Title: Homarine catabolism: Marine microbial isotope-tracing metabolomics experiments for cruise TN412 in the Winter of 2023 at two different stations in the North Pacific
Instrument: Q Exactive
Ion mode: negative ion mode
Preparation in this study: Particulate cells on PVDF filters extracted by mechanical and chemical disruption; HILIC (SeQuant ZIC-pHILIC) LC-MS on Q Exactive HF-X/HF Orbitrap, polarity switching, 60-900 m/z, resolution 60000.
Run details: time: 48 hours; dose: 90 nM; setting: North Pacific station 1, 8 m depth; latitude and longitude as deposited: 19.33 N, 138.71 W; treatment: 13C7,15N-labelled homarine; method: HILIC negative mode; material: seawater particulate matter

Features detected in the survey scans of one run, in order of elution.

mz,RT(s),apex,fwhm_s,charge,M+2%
224.930,1131,3.7e4,32,-,-
148.051,1131,3.2e4,5,-,-
139.937,1132,4.8e4,27,-,-
80.916,1132,4.5e4,87,-,-
134.985,1132,4.3e4,77,-,-
115.003,1132,2.8e4,14,-,-
200.957,1133,4.8e4,108,-,-
314.886,1133,3.3e4,12,-,-
254.919,1134,8.2e4,53,-,-
204.913,1134,3.9e4,41,-,-
144.975,1136,4.1e4,12,-,-
90.009,1136,2.7e4,11,-,-
235.121,1136,2.6e4,6,-,-
115.920,1137,2.6e4,20,-,-
88.987,1137,2.4e4,6,-,-
61.002,1140,2.1e5,5,-,-
61.115,1140,1.8e5,40,-,-
212.876,1140,2.8e4,9,-,-
211.278,1141,3.7e4,11,-,-
136.948,1141,2.4e4,7,-,-
157.011,1142,5.0e4,50,-,-
129.091,1143,9.6e4,69,-,-
78.918,1143,3.4e4,9,-,-
71.013,1144,3.1e4,10,-,-
146.920,1145,5.5e4,11,-,-
117.018,1145,4.4e4,13,-,-
298.830,1145,3.2e4,14,-,-
250.871,1146,7.9e4,10,-,-
276.839,1146,5.5e4,10,-,-
228.070,1146,4.3e4,38,-,-
117.928,1147,1.7e5,93,-,-
524.731,1147,6.1e4,9,-,-
271.865,1147,6.0e4,12,-,-
422.796,1147,4.2e4,15,-,-
588.702,1147,2.9e4,7,-,-
500.773,1149,1.5e5,9,-,-
276.848,1149,6.5e4,6,-,-
294.849,1149,5.6e4,15,-,-
536.844,1149,5.4e4,6,-,-
402.805,1149,3.4e4,15,-,-
78.958,1150,2.2e5,11,-,-
478.791,1150,1.5e5,9,-,-
358.839,1150,1.3e5,13,-,-
522.755,1150,1.1e5,12,-,-
544.737,1150,7.2e4,13,-,-
261.862,1150,7.1e4,8,-,-
165.040,1150,2.4e4,12,-,-
322.848,1151,1.1e5,16,-,-
240.896,1151,1.0e5,11,-,-
61.027,1151,7.7e4,9,-,-
268.856,1151,7.3e4,8,-,-
316.831,1151,7.2e4,15,-,-
257.865,1151,7.0e4,8,-,-
414.785,1151,6.4e4,11,-,-
98.955,1151,4.6e4,26,-,-
82.960,1151,3.8e4,8,-,-
382.802,1151,3.1e4,13,-,-
320.853,1152,9.8e4,13,-,-
403.793,1152,5.3e4,11,-,-
360.846,1152,5.3e4,13,-,-
546.712,1152,4.9e4,10,-,-
279.847,1152,4.7e4,14,-,-
388.820,1153,4.9e4,19,-,-
146.024,1153,4.2e4,31,-,-
380.822,1153,3.8e4,12,-,-
356.824,1153,2.8e4,7,-,-
96.008,1155,2.3e4,11,-,-
226.935,1156,3.2e4,13,-,-
107.035,1157,1.3e5,19,-,-
132.056,1157,1.0e5,25,-,-
145.051,1157,6.7e4,17,-,-
136.051,1157,6.1e4,11,-,-
148.051,1157,5.8e4,18,-,-
82.029,1157,5.7e4,16,-,-
81.045,1157,5.6e4,14,-,-
90.009,1157,4.6e4,11,-,-
163.062,1157,3.8e4,11,-,-
111.019,1157,3.6e4,5,-,-
115.003,1157,2.5e4,7,-,-
98.966,1158,7.4e4,56,-,-
123.055,1158,3.3e4,9,-,-
118.040,1158,3.1e4,11,-,-
61.027,1159,7.6e4,17,-,-
171.102,1159,2.1e4,8,-,-
165.040,1159,2.0e4,6,-,-
112.985,1160,5.6e4,61,-,-
134.035,1160,4.6e4,17,-,-
94.029,1160,4.1e4,9,-,-
88.987,1160,3.6e4,15,-,-
171.066,1160,2.4e4,10,-,-
61.005,1161,5.3e4,28,-,-
178.902,1161,3.4e4,5,-,-
78.918,1161,2.8e4,12,-,-
152.917,1162,3.5e4,11,-,-
139.937,1162,2.6e4,7,-,-
109.040,1163,1.7e5,14,-,-
107.024,1163,4.1e4,9,-,-
82.040,1163,4.0e4,10,-,-
113.023,1163,2.5e4,18,-,-
61.002,1165,1.1e5,10,-,-
192.910,1165,3.7e4,14,-,-
204.913,1166,3.9e4,14,-,-
294.912,1166,2.7e4,6,-,-
173.104,1167,8.7e4,23,-,-
212.876,1167,3.0e4,7,-,-
140.965,1168,4.3e4,12,-,-
98.955,1168,3.5e4,37,-,-
88.987,1168,2.6e4,7,-,-
115.920,1169,3.3e4,22,-,-
314.886,1170,2.8e4,13,-,-
334.896,1171,2.1e4,9,-,-
328.925,1172,4.3e4,19,-,-
71.013,1172,4.2e4,12,-,-
283.629,1172,3.7e4,26,-,-
91.029,1173,1.5e5,4,-,-
144.056,1173,3.0e4,8,-,-
132.056,1174,2.4e5,5,-,-
68.013,1174,2.0e5,5,-,-
136.051,1174,1.4e5,5,-,-
92.024,1174,1.4e5,12,-,-
148.051,1174,1.3e5,5,-,-
163.062,1174,1.3e5,8,-,-
145.051,1174,1.2e5,7,-,-
214.081,1174,1.1e5,11,-,-
134.035,1174,1.1e5,8,-,-
122.035,1174,1.0e5,4,-,-
120.056,1174,1.0e5,7,-,-
98.024,1174,9.8e4,39,-,-
150.067,1174,9.4e4,4,-,-
81.045,1174,9.2e4,4,-,-
133.051,1174,8.8e4,10,-,-
123.055,1174,8.5e4,7,-,-
107.024,1174,7.9e4,5,-,-
118.040,1174,7.9e4,10,-,-
157.051,1174,7.4e4,7,-,-
65.997,1174,7.1e4,10,-,-
131.035,1174,7.1e4,10,-,-
82.040,1174,6.4e4,15,-,-
175.062,1174,6.2e4,14,-,-
110.035,1174,6.0e4,14,-,-
108.019,1174,5.3e4,10,-,-
111.055,1174,5.2e4,7,-,-
159.067,1174,5.1e4,6,-,-
124.051,1174,5.0e4,10,-,-
162.066,1174,4.9e4,7,-,-
186.078,1174,4.4e4,8,-,-
97.040,1174,4.4e4,18,-,-
99.019,1174,4.2e4,48,-,-
137.035,1174,4.1e4,12,-,-
189.078,1174,4.0e4,4,-,-
161.046,1174,3.8e4,4,-,-
87.019,1174,3.1e4,32,-,-
190.073,1174,2.8e4,6,-,-
105.045,1175,1.1e5,8,-,-
130.040,1175,9.3e4,5,-,-
171.067,1175,6.4e4,10,-,-
121.051,1175,6.4e4,18,-,-
90.009,1175,5.9e4,12,-,-
119.024,1175,5.1e4,6,-,-
93.008,1175,4.6e4,30,-,-
138.066,1175,3.5e4,11,-,-
190.943,1175,3.2e4,10,-,-
328.879,1176,4.0e4,41,-,-
149.046,1176,3.2e4,10,-,-
139.051,1177,2.2e4,7,-,-
78.918,1178,4.4e4,6,-,-
186.933,1178,2.5e4,11,-,-
250.948,1180,9.2e4,51,-,-
111.019,1180,3.0e4,17,-,-
234.944,1180,2.9e4,13,-,-
140.965,1181,4.4e4,17,-,-
160.964,1181,4.1e4,7,-,-
143.070,1181,2.8e4,10,-,-
156.939,1181,3.5e4,21,-,-
96.008,1181,3.3e4,31,-,-
254.932,1181,2.6e4,10,-,-
112.998,1184,3.4e4,13,-,-
362.823,1185,3.5e4,7,-,-
82.960,1186,3.5e4,12,-,-
318.858,1187,1.7e5,12,-,-
61.002,1187,1.3e5,12,-,-
228.070,1187,3.6e4,28,-,-
61.027,1188,6.7e4,17,-,-
158.925,1188,6.7e4,24,-,-
340.840,1188,5.4e4,12,-,-
224.906,1188,4.4e4,49,-,-
72.008,1188,3.0e4,9,-,-
115.003,1188,2.2e4,12,-,-
136.891,1189,2.1e4,10,-,-
71.013,1190,3.9e4,11,-,-
109.941,1190,3.0e4,12,-,-
172.007,1190,2.3e4,7,-,-
146.024,1191,3.7e4,24,-,-
171.067,1191,3.6e4,6,-,-
137.035,1191,2.3e4,5,-,-
143.107,1193,1.6e5,184,-,-
194.964,1194,2.9e4,9,-,-
141.001,1196,8.7e4,27,-,-
276.901,1197,3.3e4,11,-,-
294.904,1198,4.7e4,43,-,-
